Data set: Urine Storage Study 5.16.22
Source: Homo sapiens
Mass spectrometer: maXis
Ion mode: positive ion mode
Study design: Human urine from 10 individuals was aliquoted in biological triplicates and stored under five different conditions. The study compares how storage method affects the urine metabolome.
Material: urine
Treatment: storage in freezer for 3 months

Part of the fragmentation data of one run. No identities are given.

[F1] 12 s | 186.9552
# ABUNDANT (30-100%)
101.0192, 137.0398, 119.0300, 147.0250, 83.0089
# LESS ABUNDANT (5-30%)
129.0157, 111.0144, 84.9606, 161.0508, 102.0171, 85.0235, 165.0360, 138.0409, 120.0308, 98.9842
# LOW ABUNDANCE (0-5%)
100.0340, 164.9898, 86.9929

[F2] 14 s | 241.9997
# ABUNDANT (30-100%)
157.0051, 196.0960, 114.0664, 138.9924, 163.0516, 198.9932, 179.0619, 138.0600, 114.8913, 162.9750, 120.9840, 200.9963, 138.9639, 84.0784, 144.1003, 132.0786, 161.0537, 145.0438

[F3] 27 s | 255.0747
# ABUNDANT (30-100%)
144.1010
# LESS ABUNDANT (5-30%)
114.0651, 195.1124, 197.0668, 142.0877, 148.1112, 167.1150, 121.0294, 130.0502, 125.0703, 240.0887, 84.0813, 137.0498, 145.1059
# LOW ABUNDANCE (0-5%)
211.1791, 124.0733, 109.0286, 112.0500

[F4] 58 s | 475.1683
# ABUNDANT (30-100%)
287.1007, 136.0612
# LESS ABUNDANT (5-30%)
211.0561, 134.0582, 288.1044, 188.0707, 298.0973, 212.0615
# LOW ABUNDANCE (0-5%)
169.0586, 205.0941, 242.0779, 244.0318, 270.0762, 325.0635

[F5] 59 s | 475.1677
# ABUNDANT (30-100%)
287.1002, 136.0626, 211.0569
# LESS ABUNDANT (5-30%)
134.0589, 288.1031, 298.1015, 270.0730, 225.0307
# LOW ABUNDANCE (0-5%)
123.0529, 152.0308, 137.0659, 118.0657, 325.0604, 105.0336, 169.0574, 218.0125

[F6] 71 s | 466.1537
# ABUNDANT (30-100%)
287.1000
# LESS ABUNDANT (5-30%)
288.1025, 270.0739
# LOW ABUNDANCE (0-5%)
123.0519, 169.0582, 152.0313

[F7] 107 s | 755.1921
# ABUNDANT (30-100%)
287.1016, 277.0860, 567.1773, 259.0757, 344.1260
# LESS ABUNDANT (5-30%)
321.0775, 568.1793, 491.0836, 479.1917, 339.0839, 303.0673, 509.0935, 523.1908, 288.1061, 295.1000, 265.1197, 278.0780, 395.1267

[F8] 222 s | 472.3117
# ABUNDANT (30-100%)
133.0644, 107.0487, 281.1172, 263.1069
# LESS ABUNDANT (5-30%)
299.1289, 145.0644, 89.0601, 149.0596, 235.1124, 159.0792, 129.0899, 245.0960, 177.1123, 253.1235, 251.1277
# LOW ABUNDANCE (0-5%)
173.1176, 264.1087, 282.1205

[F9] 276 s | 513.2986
# ABUNDANT (30-100%)
165.0904
# LESS ABUNDANT (5-30%)
513.2970, 166.0944, 141.0172, 167.0709
# LOW ABUNDANCE (0-5%)
303.1946, 149.0241, 333.2038, 321.2059, 151.1110, 85.0288, 341.1233, 144.0998, 177.0919, 171.1189, 137.0982, 135.1195, 299.2390

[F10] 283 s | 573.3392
# ABUNDANT (30-100%)
257.2266
# LESS ABUNDANT (5-30%)
283.2414, 258.2301, 141.0189, 301.2523, 284.2429
# LOW ABUNDANCE (0-5%)
175.1479, 161.1330, 149.1333, 147.1152, 159.0278, 135.1139, 302.2547, 201.1655

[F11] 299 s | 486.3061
# ABUNDANT (30-100%)
257.2260
# LESS ABUNDANT (5-30%)
147.1184, 258.2303, 175.1491, 135.1163, 161.1310, 141.0165, 121.1020, 133.1015, 176.1519, 201.1633

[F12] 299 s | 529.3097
# ABUNDANT (30-100%)
257.2263
# LESS ABUNDANT (5-30%)
258.2299, 141.0160, 147.1165, 151.0746, 175.1519, 161.1333, 191.1047, 250.1766, 151.1103, 471.2621
# LOW ABUNDANCE (0-5%)
95.0484, 135.1155, 213.1599

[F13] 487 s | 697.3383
# ABUNDANT (30-100%)
581.2441, 637.3054
# LESS ABUNDANT (5-30%)
582.2450, 659.2858, 638.3068, 525.1796, 393.0888, 337.0266, 660.2932, 526.1901
# LOW ABUNDANCE (0-5%)
583.2499, 469.1171, 581.1684, 189.1648, 239.0434

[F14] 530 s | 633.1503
# ABUNDANT (30-100%)
633.1500
# LESS ABUNDANT (5-30%)
357.0681, 223.0633
# LOW ABUNDANCE (0-5%)
356.0707, 355.0705, 299.0637, 225.0467, 287.0068, 301.0603, 358.0680, 285.0102, 300.0619, 286.0115, 224.0653, 361.0269, 267.0005, 373.0979, 283.0484

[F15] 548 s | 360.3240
# ABUNDANT (30-100%)
360.3212, 359.1797

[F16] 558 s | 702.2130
# ABUNDANT (30-100%)
355.0699, 299.0608, 359.0292, 223.0633, 356.0696
# LESS ABUNDANT (5-30%)
285.0095, 371.1020, 429.0896, 225.0446, 357.0684, 341.0176, 360.0275, 300.0628, 281.0507, 224.0638, 297.0833, 167.0548, 372.1023

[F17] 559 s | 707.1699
# ABUNDANT (30-100%)
707.1694
# LESS ABUNDANT (5-30%)
357.0694
# LOW ABUNDANCE (0-5%)
355.0727, 356.0709, 301.0585, 223.0655, 361.0300, 300.0634, 299.0667, 431.0890, 360.0363, 359.0272, 285.0079, 286.0125, 358.0739, 373.1004, 225.0601, 73.0469

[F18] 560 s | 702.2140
# ABUNDANT (30-100%)
355.0714, 359.0291, 299.0623, 223.0646, 356.0733, 225.0424, 285.0099
# LESS ABUNDANT (5-30%)
429.0872, 371.0998, 357.0737, 281.0533, 360.0276, 341.0192, 297.0825, 224.0637, 149.0449, 123.0408, 286.0063

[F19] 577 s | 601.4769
# ABUNDANT (30-100%)
601.4819, 321.2404
# LESS ABUNDANT (5-30%)
123.0423, 181.0848, 137.0576, 311.1482, 599.4438, 237.1109, 179.1065, 195.1012, 209.0759, 255.1189
# LOW ABUNDANCE (0-5%)
295.1166, 209.1115

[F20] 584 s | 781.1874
# ABUNDANT (30-100%)
781.1871
# LESS ABUNDANT (5-30%)
357.0669, 355.0696, 356.0720, 299.0645
# LOW ABUNDANCE (0-5%)
359.0322, 358.0689, 301.0596, 372.1015, 371.0986, 360.0288, 361.0281, 300.0636, 285.0096, 223.0623, 429.0893, 281.0518, 225.0432

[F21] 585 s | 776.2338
# ABUNDANT (30-100%)
355.0698, 299.0624, 356.0705
# LESS ABUNDANT (5-30%)
359.0300, 223.0634, 371.1021, 285.0102, 429.0899, 357.0680, 281.0504, 225.0448, 300.0639, 372.1031, 266.9991, 297.0831, 341.0205, 360.0289, 430.0894

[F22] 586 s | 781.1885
# ABUNDANT (30-100%)
781.1871
# LESS ABUNDANT (5-30%)
355.0694, 223.0648, 357.0709, 184.0746, 356.0689, 359.0296, 372.1085, 358.0638, 361.0231, 237.1070, 123.0411
# LOW ABUNDANCE (0-5%)
300.0616, 431.0859, 281.0515, 227.0414, 211.0948, 286.0099

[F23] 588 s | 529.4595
# ABUNDANT (30-100%)
529.4586
# LESS ABUNDANT (5-30%)
527.4410, 133.0866, 123.0428, 209.0790, 181.0829, 89.0596, 137.0582, 283.1175, 223.0953, 527.3162
# LOW ABUNDANCE (0-5%)
195.1012, 255.1177, 193.0838, 179.1074, 295.1131, 179.0658, 265.1026

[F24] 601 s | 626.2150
# ABUNDANT (30-100%)
355.0695, 299.0634, 223.0650, 356.0682, 359.0298
# LESS ABUNDANT (5-30%)
225.0430, 623.0283, 285.0088, 371.1049, 357.0672, 181.0840, 360.0319, 624.0318, 281.0520, 224.0633, 137.0570, 300.0621, 341.0189

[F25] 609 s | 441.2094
# ABUNDANT (30-100%)
123.0393, 255.1201, 439.2164, 209.0787, 137.0545, 193.0831, 89.0619, 239.1494, 121.0627, 183.0648, 177.0902, 197.0779, 325.1602, 181.0802, 181.0467

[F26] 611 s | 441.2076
# ABUNDANT (30-100%)
123.0428, 197.0815, 239.1490, 439.2267, 133.0858, 179.0678, 193.0804, 237.1097, 267.1175, 89.0595, 181.0818, 237.1469, 255.1209, 163.0710, 195.0988, 439.1880, 183.0636, 253.1041

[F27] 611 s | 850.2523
# ABUNDANT (30-100%)
355.0704, 299.0613, 359.0308
# LESS ABUNDANT (5-30%)
371.1023, 356.0719, 285.0115, 429.0885, 223.0635, 357.0705, 281.0518, 341.0224, 372.1068, 297.0805, 300.0637, 149.0434, 373.0885, 445.1205, 301.0639

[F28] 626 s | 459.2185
# ABUNDANT (30-100%)
457.3484
# LESS ABUNDANT (5-30%)
197.0796, 123.0427, 114.0655, 137.0555, 237.1160, 311.1445, 181.0811, 267.1168

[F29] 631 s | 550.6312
# ABUNDANT (30-100%)
550.6309
# LOW ABUNDANCE (0-5%)
221.1188, 123.0407, 181.0826, 193.0850, 255.1201, 235.1274, 298.3514, 253.1030, 351.1815, 207.0977, 403.2141

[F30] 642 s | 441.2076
# ABUNDANT (30-100%)
197.0767, 123.0399, 133.0862, 121.0633, 255.1179, 181.0817, 193.0837, 137.0562, 89.0601, 237.1076, 209.0774, 183.0590, 114.0644, 179.0663, 165.0880, 369.1851, 439.2104, 165.0531

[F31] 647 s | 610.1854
# ABUNDANT (30-100%)
355.0698, 299.0619, 285.0066, 356.0709, 239.0947
# LESS ABUNDANT (5-30%)
149.0429, 221.0852, 357.0651, 300.0631, 419.0000, 123.0420, 415.0361, 167.0541, 281.0474, 266.9993, 73.0469, 268.0010, 137.0551

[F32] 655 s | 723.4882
# ABUNDANT (30-100%)
685.4360, 551.3298, 607.3903, 495.2665, 686.4402
# LESS ABUNDANT (5-30%)
663.4547, 608.3940, 552.3317, 664.4577, 496.2710, 439.2030
# LOW ABUNDANCE (0-5%)
687.4419, 609.3986, 665.4589

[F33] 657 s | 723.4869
# ABUNDANT (30-100%)
685.4348, 686.4402
# LESS ABUNDANT (5-30%)
551.3281, 495.2661, 607.3913, 663.4531, 608.3954, 552.3315, 496.2689, 664.4572
# LOW ABUNDANCE (0-5%)
439.2032, 687.4421, 553.3351

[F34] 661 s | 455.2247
# ABUNDANT (30-100%)
123.0409, 209.0780, 265.1027, 455.2294, 210.0801, 453.2091
# LESS ABUNDANT (5-30%)
219.1023, 295.1483, 365.1936, 137.0563, 267.1262, 263.0822, 207.0960, 253.1051, 192.0742, 237.1112, 179.0690, 193.0834

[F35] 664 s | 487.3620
# ABUNDANT (30-100%)
487.3608
# LESS ABUNDANT (5-30%)
137.0562, 181.0840

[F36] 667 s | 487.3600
# ABUNDANT (30-100%)
487.3625
# LESS ABUNDANT (5-30%)
209.0804, 197.0802, 123.0405, 485.3542, 485.2772, 223.0930, 181.0833, 267.1260

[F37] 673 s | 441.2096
# ABUNDANT (30-100%)
197.0794, 123.0414, 439.2303, 121.0621, 179.0672, 237.1096, 295.1450, 193.0794, 139.0732, 133.0856, 211.0914, 194.0838, 223.0961, 269.1342, 89.0611, 165.0911, 177.0892, 164.0782

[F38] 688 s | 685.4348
# ABUNDANT (30-100%)
685.4362, 683.6297
# LESS ABUNDANT (5-30%)
123.0403, 251.1220, 253.1097, 195.0958, 499.2415, 323.1504, 411.2013, 253.1390, 255.1203, 137.0540, 311.1497, 599.5410, 341.1489, 177.0862

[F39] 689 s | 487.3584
# ABUNDANT (30-100%)
487.3606
# LESS ABUNDANT (5-30%)
123.0408
# LOW ABUNDANCE (0-5%)
485.2783, 109.0660, 485.3428, 179.0665, 165.0915

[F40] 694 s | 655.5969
# ABUNDANT (30-100%)
655.5973
# LOW ABUNDANCE (0-5%)
123.0403, 237.1091, 323.1428, 653.3611, 89.0590, 309.1350, 195.0961, 251.1240, 295.1660, 121.0640, 653.5972, 297.1519

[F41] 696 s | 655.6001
# ABUNDANT (30-100%)
655.5991
# LESS ABUNDANT (5-30%)
123.0424, 181.0822
# LOW ABUNDANCE (0-5%)
209.0784, 653.5514, 295.1518, 195.1015, 197.0800, 267.1219, 353.1515, 295.1118, 237.1157, 293.1699

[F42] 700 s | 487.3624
# ABUNDANT (30-100%)
487.3601
# LESS ABUNDANT (5-30%)
123.0410, 237.1064
# LOW ABUNDANCE (0-5%)
121.0631, 341.1560, 251.1263

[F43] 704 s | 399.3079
# ABUNDANT (30-100%)
399.3062
# LESS ABUNDANT (5-30%)
121.0638, 123.0402, 165.0870, 209.0800, 197.0784, 89.0597, 193.0855, 267.1164
# LOW ABUNDANCE (0-5%)
133.0842, 255.1173

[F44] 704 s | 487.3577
# ABUNDANT (30-100%)
487.3588
# LESS ABUNDANT (5-30%)
123.0407
# LOW ABUNDANCE (0-5%)
181.0819, 233.1804, 121.0617

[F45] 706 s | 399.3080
# ABUNDANT (30-100%)
399.3067
# LESS ABUNDANT (5-30%)
123.0420, 121.0630, 209.0776, 271.1594, 193.0797, 267.1241, 397.1837, 251.1254, 124.0438

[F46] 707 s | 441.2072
# ABUNDANT (30-100%)
123.0392, 209.0780, 181.0826, 237.1082, 267.1180, 197.0757, 255.1195
# LESS ABUNDANT (5-30%)
439.1939, 89.0600, 193.0826, 249.1065, 309.1563, 179.0677, 95.0482, 293.1722, 211.0942, 439.2310, 309.1299

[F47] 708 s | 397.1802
# ABUNDANT (30-100%)
123.0410, 209.0825, 181.0834, 125.0246, 121.0652, 137.0571, 237.1076, 395.1966, 367.3540, 267.1226

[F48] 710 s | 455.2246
# ABUNDANT (30-100%)
123.0426, 209.0785, 197.0823, 267.1231, 181.0822, 269.1311, 121.0596, 137.0562, 193.0831, 369.1825, 195.0976, 453.2463, 223.0948

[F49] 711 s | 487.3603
# ABUNDANT (30-100%)
487.3587
# LESS ABUNDANT (5-30%)
209.0755, 181.0807, 197.0751, 485.3477, 277.2188, 211.0943, 223.0915
# LOW ABUNDANCE (0-5%)
137.0584, 251.0887, 255.1175

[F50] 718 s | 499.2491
# ABUNDANT (30-100%)
123.0417, 209.0761, 499.2489, 165.0505, 211.0930, 237.1062, 137.0556, 255.1191, 309.1645, 181.0811, 223.0925, 497.3777, 193.0824, 293.1355, 497.2430, 295.1539, 195.0975, 251.1252

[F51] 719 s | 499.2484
# ABUNDANT (30-100%)
123.0411, 209.0761, 179.0636, 197.0792, 235.1312, 223.0959, 193.0817, 497.2678, 181.0802, 295.1498, 237.1104, 251.1253, 279.1549, 165.0537, 163.0713
# LESS ABUNDANT (5-30%)
267.1183, 323.1504, 351.1770

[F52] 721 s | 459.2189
# ABUNDANT (30-100%)
457.3511
# LESS ABUNDANT (5-30%)
197.0780, 237.1138, 123.0416, 181.0867, 255.1194, 137.0582, 253.0985, 311.1426, 308.1540, 329.1610, 193.0848

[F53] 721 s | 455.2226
# ABUNDANT (30-100%)
123.0402, 267.1228, 209.0773, 265.1076, 193.0840, 223.0909, 455.2216, 453.2187, 195.0949, 181.0799, 253.1429, 213.0169
